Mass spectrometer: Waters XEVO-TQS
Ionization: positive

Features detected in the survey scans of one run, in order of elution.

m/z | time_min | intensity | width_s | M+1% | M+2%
563.705 | 19.50 | 2.4e6 | 8 | - | -
102.740 | 19.50 | 2.3e6 | 6 | - | -
148.696 | 19.50 | 2.1e6 | 9 | - | -
219.038 | 19.50 | 2.0e6 | 9 | - | -
284.195 | 19.50 | 1.9e6 | 6 | - | -
111.317 | 19.52 | 2.9e6 | 7 | - | -
279.522 | 19.52 | 2.3e6 | 5 | - | -
149.080 | 19.52 | 2.0e6 | 9 | - | -
132.631 | 19.53 | 2.9e6 | 15 | - | -
144.920 | 19.53 | 2.3e6 | 17 | - | -
218.654 | 19.53 | 2.2e6 | 12 | - | -
83.155 | 19.53 | 2.1e6 | 7 | - | -
554.616 | 19.53 | 2.1e6 | 6 | - | -
176.794 | 19.55 | 2.4e6 | 19 | - | -
327.014 | 19.55 | 2.4e6 | 13 | - | -
324.774 | 19.55 | 2.2e6 | 14 | - | -
324.582 | 19.55 | 2.0e6 | 13 | - | -
139.671 | 19.55 | 1.9e6 | 8 | - | -
279.970 | 19.57 | 2.1e6 | 10 | - | -
132.695 | 19.58 | 2.7e6 | 17 | - | -
124.950 | 19.58 | 2.6e6 | 13 | - | -
151.960 | 19.58 | 2.3e6 | 12 | - | -
176.986 | 19.58 | 2.2e6 | 11 | - | -
152.024 | 19.58 | 2.2e6 | 30 | - | -
125.206 | 19.58 | 2.1e6 | 10 | - | -
144.664 | 19.58 | 2.1e6 | 10 | - | -
181.082 | 19.58 | 1.9e6 | 10 | - | -
142.679 | 19.60 | 2.2e6 | 9 | - | -
178.842 | 19.60 | 1.9e6 | 7 | - | -
531.575 | 19.62 | 2.7e6 | 8 | - | -
177.114 | 19.62 | 2.5e6 | 8 | - | -
151.640 | 19.62 | 2.5e6 | 16 | - | -
116.821 | 19.63 | 4.3e6 | 20 | - | -
117.013 | 19.63 | 3.8e6 | 5 | - | -
116.629 | 19.63 | 3.3e6 | 7 | - | -
116.693 | 19.65 | 5.2e6 | 13 | - | -
116.885 | 19.65 | 4.5e6 | 11 | - | -
355.112 | 19.65 | 2.8e6 | 13 | - | -
116.565 | 19.65 | 2.5e6 | 11 | - | -
355.432 | 19.65 | 2.2e6 | 10 | - | -
354.984 | 19.70 | 2.9e6 | 29 | - | -
136.087 | 19.70 | 2.1e6 | 14 | - | -
218.846 | 19.72 | 2.7e6 | 7 | - | -
152.472 | 19.72 | 2.6e6 | 12 | - | -
176.922 | 19.72 | 2.1e6 | 10 | - | -
166.681 | 19.72 | 2.1e6 | 6 | - | -
152.088 | 19.73 | 3.4e6 | 18 | - | -
149.144 | 19.73 | 2.8e6 | 18 | - | -
173.786 | 19.73 | 2.7e6 | 6 | - | -
99.988 | 19.73 | 2.0e6 | 9 | - | -
180.570 | 19.73 | 2.0e6 | 10 | - | -
99.796 | 19.73 | 1.9e6 | 14 | - | -
154.904 | 19.77 | 2.7e6 | 10 | - | -
82.835 | 19.77 | 2.0e6 | 12 | - | -
554.360 | 19.80 | 2.3e6 | 9 | - | -
354.920 | 19.80 | 2.2e6 | 17 | - | -
57.681 | 19.82 | 4.3e6 | 36 | - | -
139.671 | 19.82 | 2.0e6 | 16 | - | -
